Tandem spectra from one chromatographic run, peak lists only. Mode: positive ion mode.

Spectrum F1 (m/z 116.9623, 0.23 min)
58.0659: 9; 59.0738: 11; 70.0658: 100;
71.0692: 8; 74.0243: 2; 75.9361: 3;
100.0248: 4

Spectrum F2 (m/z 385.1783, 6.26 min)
52.0477: 4; 57.8967: 4; 59.9419: 4;
63.0488: 5; 66.0343: 4; 69.0749: 6;
90.9772: 12; 91.8872: 10; 110.8965: 5;
121.0653: 7; 211.8887: 5; 385.1783: 100

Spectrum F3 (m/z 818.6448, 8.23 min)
55.0729: 2; 61.0760: 3; 69.8877: 2;
86.0970: 10; 91.8877: 6; 117.9545: 3;
120.8612: 3; 120.9665: 11; 143.1826: 3;
144.9452: 3; 164.0085: 11; 167.9798: 4;
184.0734: 100; 185.0763: 4; 201.9290: 3;
229.2632: 3; 281.7917: 3; 304.2850: 3;
307.2634: 3; 312.7104: 3; 326.8827: 3;
334.9312: 3; 399.1400: 3; 444.6809: 3;
514.8771: 3; 553.7382: 3; 729.3474: 4

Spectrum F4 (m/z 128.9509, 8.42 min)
77.9993: 10; 86.0069: 6; 87.0045: 100;
96.0097: 9; 111.9686: 5; 112.9671: 4;
113.9639: 76

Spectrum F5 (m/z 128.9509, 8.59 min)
77.9994: 11; 86.0070: 7; 87.0046: 100;
96.0098: 9; 111.9687: 6; 113.9640: 76

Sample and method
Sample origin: Homo sapiens
Instrument: Q Exactive
Study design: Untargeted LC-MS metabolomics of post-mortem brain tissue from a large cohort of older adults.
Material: brain tissue
Dataset: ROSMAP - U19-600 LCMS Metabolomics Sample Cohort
